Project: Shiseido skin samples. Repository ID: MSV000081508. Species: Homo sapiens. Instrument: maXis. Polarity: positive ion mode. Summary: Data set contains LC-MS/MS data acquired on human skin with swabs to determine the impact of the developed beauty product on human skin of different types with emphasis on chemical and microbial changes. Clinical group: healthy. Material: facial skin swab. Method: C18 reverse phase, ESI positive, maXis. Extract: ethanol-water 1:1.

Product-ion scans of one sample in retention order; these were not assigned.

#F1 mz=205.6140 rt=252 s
* (87.080, 68)
* (161.066, 36)
* (166.100, 57)
* (170.928, 50)
* (172.077, 43)
* (178.125, 71)
* (179.073, 57)
* (188.976, 100)
* (193.059, 37)

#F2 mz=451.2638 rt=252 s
* (223.090, 16)
* (235.101, 17)
* (260.138, 15)
* (391.214, 16)
* (394.037, 21)
* (397.489, 16)
* (415.250, 16)
* (449.250, 73)
* (449.443, 20)
* (451.260, 100)

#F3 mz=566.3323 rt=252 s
* (177.114, 29)
* (209.082, 27)
* (209.993, 27)
* (293.928, 29)
* (308.904, 27)
* (365.041, 27)
* (431.672, 27)
* (563.310, 35)
* (564.351, 26)
* (566.326, 100)

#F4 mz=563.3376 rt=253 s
* (127.075, 76)
* (176.030, 72)
* (289.089, 70)
* (335.182, 82)
* (395.964, 74)
* (440.130, 100)
* (444.485, 84)
* (509.314, 86)
* (542.480, 97)
* (561.339, 90)

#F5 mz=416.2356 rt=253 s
* (103.074, 97)
* (133.084, 100)
* (215.021, 60)
* (248.138, 60)
* (276.080, 55)
* (305.004, 55)
* (319.180, 62)
* (333.661, 56)
* (362.835, 58)
* (399.075, 66)

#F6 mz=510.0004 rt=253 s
* (177.133, 15)
* (311.806, 14)
* (451.494, 17)
* (471.155, 15)
* (480.485, 15)
* (498.494, 58)
* (498.988, 20)
* (507.405, 22)
* (507.502, 100)
* (508.000, 28)

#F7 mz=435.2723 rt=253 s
* (147.103, 10)
* (177.089, 9)
* (201.171, 9)
* (251.118, 10)
* (307.190, 9)
* (347.330, 9)
* (378.240, 10)
* (417.260, 16)
* (433.251, 15)
* (435.273, 100)

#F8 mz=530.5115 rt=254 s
* (133.085, 97)
* (149.102, 87)
* (163.116, 93)
* (167.063, 88)
* (175.071, 81)
* (193.061, 95)
* (306.873, 90)
* (326.122, 100)
* (381.110, 77)
* (484.021, 86)

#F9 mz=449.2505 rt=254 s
* (89.059, 31)
* (93.072, 21)
* (133.048, 18)
* (307.176, 26)
* (335.205, 24)
* (367.866, 24)
* (409.096, 19)
* (416.228, 18)
* (429.845, 20)
* (449.249, 100)

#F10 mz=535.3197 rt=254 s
* (89.059, 17)
* (191.128, 16)
* (256.963, 17)
* (346.084, 17)
* (430.343, 21)
* (447.735, 19)
* (467.196, 16)
* (478.585, 15)
* (533.303, 51)
* (535.317, 100)

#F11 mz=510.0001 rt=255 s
* (95.084, 18)
* (298.123, 22)
* (321.923, 20)
* (395.995, 23)
* (466.681, 20)
* (498.490, 88)
* (502.294, 20)
* (507.253, 38)
* (507.504, 100)
* (508.013, 26)

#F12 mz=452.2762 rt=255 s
* (117.092, 100)
* (147.099, 56)
* (207.089, 42)
* (233.947, 47)
* (251.130, 57)
* (381.193, 51)
* (404.451, 45)
* (433.267, 42)
* (441.458, 74)
* (452.270, 59)

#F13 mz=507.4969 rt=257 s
* (147.104, 95)
* (158.088, 77)
* (191.126, 75)
* (320.138, 76)
* (368.152, 70)
* (389.191, 67)
* (471.187, 100)
* (504.823, 82)
* (505.320, 91)
* (507.499, 70)

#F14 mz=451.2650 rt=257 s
* (184.118, 23)
* (189.112, 37)
* (233.917, 23)
* (245.135, 47)
* (348.185, 23)
* (352.208, 27)
* (397.221, 23)
* (415.231, 32)
* (449.252, 59)
* (451.264, 100)

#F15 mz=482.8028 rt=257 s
* (85.068, 64)
* (89.060, 67)
* (103.076, 82)
* (122.031, 67)
* (147.101, 100)
* (149.102, 68)
* (176.136, 66)
* (242.074, 62)
* (481.235, 58)
* (482.806, 91)

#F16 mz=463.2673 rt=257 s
* (149.090, 21)
* (156.094, 22)
* (204.144, 23)
* (221.141, 24)
* (224.124, 20)
* (254.871, 19)
* (291.117, 33)
* (388.904, 21)
* (461.234, 22)
* (463.264, 100)

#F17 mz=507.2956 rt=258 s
* (133.086, 10)
* (177.111, 22)
* (369.388, 9)
* (471.340, 12)
* (490.720, 11)
* (504.285, 10)
* (504.802, 15)
* (505.241, 12)
* (505.277, 9)
* (507.297, 100)

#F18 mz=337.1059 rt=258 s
* (217.077, 17)
* (221.158, 12)
* (224.083, 14)
* (261.148, 14)
* (282.898, 10)
* (300.202, 11)
* (317.136, 12)
* (335.184, 18)
* (335.214, 17)
* (337.101, 100)

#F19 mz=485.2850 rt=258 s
* (103.077, 74)
* (138.094, 21)
* (178.064, 22)
* (195.116, 23)
* (201.059, 20)
* (251.121, 20)
* (296.853, 29)
* (483.256, 56)
* (483.304, 21)
* (485.278, 100)

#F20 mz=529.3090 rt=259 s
* (103.074, 25)
* (147.104, 21)
* (148.103, 11)
* (396.454, 9)
* (488.177, 9)
* (507.504, 15)
* (508.539, 9)
* (526.304, 11)
* (527.315, 12)
* (529.306, 100)

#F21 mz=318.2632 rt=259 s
* (136.920, 10)
* (176.047, 10)
* (182.960, 12)
* (199.168, 51)
* (200.184, 12)
* (202.088, 11)
* (255.131, 13)
* (316.216, 15)
* (316.245, 10)
* (318.262, 100)

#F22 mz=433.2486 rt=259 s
* (151.103, 37)
* (223.060, 37)
* (227.126, 46)
* (229.078, 40)
* (237.108, 41)
* (254.245, 44)
* (298.270, 47)
* (336.163, 67)
* (341.962, 42)
* (431.252, 100)

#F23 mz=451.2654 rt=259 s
* (137.060, 21)
* (188.922, 21)
* (208.990, 21)
* (227.069, 25)
* (251.126, 20)
* (311.084, 24)
* (389.230, 21)
* (449.258, 54)
* (449.282, 55)
* (451.260, 100)

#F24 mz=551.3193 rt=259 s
* (103.103, 11)
* (131.966, 13)
* (190.087, 9)
* (233.076, 20)
* (449.254, 12)
* (453.168, 9)
* (548.292, 16)
* (548.839, 16)
* (549.335, 18)
* (551.326, 100)

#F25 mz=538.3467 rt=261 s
* (87.048, 27)
* (103.076, 100)
* (117.094, 34)
* (147.099, 99)
* (177.116, 32)
* (195.062, 26)
* (315.177, 25)
* (335.180, 27)
* (535.330, 37)
* (538.349, 26)

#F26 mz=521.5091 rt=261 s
* (246.114, 29)
* (247.076, 29)
* (349.156, 30)
* (484.147, 32)
* (498.503, 30)
* (500.990, 41)
* (507.500, 56)
* (507.996, 45)
* (519.288, 37)
* (519.336, 100)

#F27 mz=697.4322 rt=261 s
* (314.035, 4)
* (354.211, 6)
* (376.393, 5)
* (379.117, 5)
* (549.269, 5)
* (549.953, 6)
* (571.494, 4)
* (627.849, 4)
* (654.539, 4)
* (697.433, 100)

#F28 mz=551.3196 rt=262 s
* (103.081, 31)
* (105.109, 28)
* (155.102, 25)
* (239.052, 29)
* (336.106, 26)
* (340.134, 27)
* (526.985, 29)
* (549.304, 54)
* (549.320, 62)
* (551.320, 100)

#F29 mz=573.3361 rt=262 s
* (103.079, 14)
* (133.087, 25)
* (147.100, 19)
* (177.112, 11)
* (265.233, 10)
* (497.465, 10)
* (566.709, 11)
* (570.839, 11)
* (571.343, 10)
* (573.339, 100)

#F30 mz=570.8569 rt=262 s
* (103.074, 64)
* (127.073, 46)
* (133.087, 100)
* (188.109, 61)
* (191.131, 61)
* (246.146, 47)
* (271.149, 45)
* (295.090, 48)
* (446.090, 59)
* (515.045, 53)

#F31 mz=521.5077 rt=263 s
* (164.086, 14)
* (250.914, 14)
* (297.208, 15)
* (335.223, 19)
* (404.482, 17)
* (498.498, 64)
* (499.003, 13)
* (507.498, 100)
* (507.989, 19)
* (519.325, 59)

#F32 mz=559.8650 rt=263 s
* (89.060, 100)
* (103.076, 80)
* (151.071, 47)
* (184.117, 51)
* (193.155, 52)
* (277.856, 54)
* (293.221, 46)
* (427.972, 47)
* (453.245, 52)
* (558.327, 93)

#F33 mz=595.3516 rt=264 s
* (103.075, 43)
* (117.090, 32)
* (133.085, 34)
* (148.104, 18)
* (177.113, 26)
* (419.883, 20)
* (578.350, 23)
* (592.871, 21)
* (593.333, 44)
* (595.353, 100)

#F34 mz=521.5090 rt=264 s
* (242.916, 28)
* (339.975, 40)
* (451.487, 39)
* (459.127, 30)
* (498.492, 100)
* (498.989, 32)
* (507.500, 92)
* (516.514, 38)
* (519.293, 84)
* (519.328, 67)

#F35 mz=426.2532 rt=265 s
* (103.073, 59)
* (103.102, 47)
* (117.091, 44)
* (123.079, 57)
* (147.100, 87)
* (293.130, 48)
* (355.073, 44)
* (368.874, 45)
* (423.755, 100)
* (423.985, 70)

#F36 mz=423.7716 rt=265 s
* (103.075, 87)
* (117.091, 93)
* (133.087, 100)
* (155.118, 48)
* (177.117, 96)
* (207.046, 47)
* (241.135, 49)
* (325.164, 47)
* (421.216, 68)
* (421.256, 58)

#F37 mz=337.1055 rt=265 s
* (156.081, 22)
* (161.010, 15)
* (203.144, 19)
* (258.877, 17)
* (269.112, 14)
* (273.882, 17)
* (276.907, 17)
* (300.892, 17)
* (335.225, 25)
* (337.107, 100)

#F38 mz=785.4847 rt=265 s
* (117.072, 11)
* (299.168, 10)
* (365.187, 9)
* (378.665, 10)
* (425.970, 9)
* (502.241, 12)
* (583.324, 11)
* (587.320, 10)
* (719.212, 10)
* (785.483, 100)

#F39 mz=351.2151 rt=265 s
* (95.083, 70)
* (178.997, 86)
* (257.118, 79)
* (273.098, 70)
* (277.270, 74)
* (278.271, 64)
* (335.119, 86)
* (340.413, 98)
* (349.229, 90)
* (349.319, 100)

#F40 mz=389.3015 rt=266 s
* (134.035, 6)
* (146.081, 13)
* (270.241, 55)
* (318.912, 8)
* (335.109, 8)
* (361.868, 6)
* (370.882, 12)
* (382.193, 8)
* (387.243, 6)
* (389.301, 100)

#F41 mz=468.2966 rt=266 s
* (103.074, 100)
* (133.087, 70)
* (140.095, 34)
* (147.103, 71)
* (177.117, 41)
* (227.130, 50)
* (235.155, 70)
* (305.122, 40)
* (426.215, 31)
* (458.206, 30)

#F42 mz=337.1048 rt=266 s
* (183.034, 18)
* (232.800, 18)
* (237.110, 15)
* (254.072, 19)
* (277.215, 18)
* (316.130, 17)
* (318.885, 19)
* (319.156, 17)
* (335.220, 17)
* (337.104, 100)

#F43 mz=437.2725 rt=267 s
* (89.062, 26)
* (97.066, 20)
* (117.091, 23)
* (133.082, 31)
* (147.094, 45)
* (185.030, 23)
* (191.129, 20)
* (202.061, 19)
* (361.268, 21)
* (435.274, 100)

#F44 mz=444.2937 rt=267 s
* (103.074, 55)
* (104.085, 43)
* (117.093, 94)
* (125.095, 35)
* (147.101, 100)
* (175.132, 41)
* (197.156, 35)
* (290.159, 35)
* (311.112, 45)
* (419.224, 36)

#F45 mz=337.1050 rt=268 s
* (183.101, 26)
* (189.049, 17)
* (211.098, 14)
* (239.241, 13)
* (277.091, 13)
* (287.147, 14)
* (290.898, 19)
* (296.082, 15)
* (335.185, 30)
* (337.102, 100)

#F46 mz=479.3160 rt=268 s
* (89.058, 54)
* (103.076, 100)
* (117.092, 46)
* (118.094, 22)
* (133.083, 89)
* (147.102, 22)
* (307.217, 25)
* (319.203, 20)
* (433.253, 22)
* (477.283, 51)

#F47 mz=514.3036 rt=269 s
* (103.074, 20)
* (117.093, 5)
* (133.084, 11)
* (147.102, 10)
* (161.119, 5)
* (191.127, 10)
* (511.291, 8)
* (511.813, 9)
* (512.325, 5)
* (514.304, 100)

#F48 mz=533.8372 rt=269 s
* (87.081, 16)
* (103.076, 100)
* (117.092, 9)
* (147.103, 35)
* (161.111, 15)
* (177.114, 14)
* (235.152, 8)
* (267.181, 8)
* (336.679, 8)
* (523.314, 12)

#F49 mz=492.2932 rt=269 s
* (103.076, 10)
* (117.091, 16)
* (125.100, 9)
* (131.102, 8)
* (147.102, 24)
* (235.152, 10)
* (248.140, 9)
* (249.169, 10)
* (478.490, 9)
* (492.288, 100)

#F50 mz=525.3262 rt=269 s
* (103.076, 100)
* (104.077, 23)
* (117.092, 28)
* (133.088, 36)
* (147.104, 82)
* (193.103, 14)
* (209.143, 14)
* (224.145, 15)
* (273.114, 14)
* (523.286, 33)

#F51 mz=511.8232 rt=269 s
* (103.076, 100)
* (104.079, 21)
* (117.091, 20)
* (133.087, 28)
* (147.101, 46)
* (177.110, 26)
* (191.129, 20)
* (199.093, 15)
* (507.498, 34)
* (509.324, 15)

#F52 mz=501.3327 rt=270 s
* (103.075, 100)
* (117.091, 70)
* (133.088, 42)
* (147.103, 84)
* (177.113, 56)
* (179.129, 20)
* (251.098, 19)
* (382.052, 19)
* (473.945, 20)
* (499.303, 19)

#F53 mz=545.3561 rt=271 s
* (89.059, 17)
* (103.076, 100)
* (103.096, 10)
* (117.091, 27)
* (133.089, 28)
* (147.101, 43)
* (177.113, 26)
* (191.124, 17)
* (279.179, 11)
* (543.319, 20)

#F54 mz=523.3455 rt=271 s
* (103.075, 80)
* (117.092, 39)
* (133.084, 65)
* (147.100, 27)
* (177.113, 48)
* (498.498, 29)
* (507.506, 44)
* (521.312, 100)
* (521.339, 75)
* (521.813, 29)

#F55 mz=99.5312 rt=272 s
* (81.545, 45)
* (88.023, 100)
* (90.523, 11)

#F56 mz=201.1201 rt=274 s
* (97.971, 41)
* (128.084, 12)
* (141.082, 48)
* (165.798, 15)
* (182.986, 34)
* (191.072, 49)
* (192.113, 100)
* (194.969, 34)
* (201.117, 82)

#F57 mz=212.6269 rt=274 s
* (104.010, 22)
* (175.935, 24)
* (179.124, 27)
* (186.117, 15)
* (192.071, 18)
* (192.114, 21)
* (201.121, 100)
* (201.243, 16)
* (210.128, 61)
* (211.087, 20)

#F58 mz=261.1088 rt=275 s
* (232.067, 6)
* (237.099, 9)
* (240.999, 6)
* (247.831, 4)
* (261.110, 100)

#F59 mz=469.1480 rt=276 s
* (177.110, 23)
* (249.808, 14)
* (262.115, 15)
* (297.146, 14)
* (350.881, 14)
* (368.882, 15)
* (388.236, 15)
* (467.223, 18)
* (467.260, 25)
* (469.150, 100)

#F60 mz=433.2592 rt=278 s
* (103.076, 26)
* (133.087, 14)
* (177.113, 13)
* (245.148, 14)
* (291.155, 11)
* (319.193, 29)
* (361.210, 11)
* (373.216, 12)
* (431.275, 13)
* (433.260, 100)
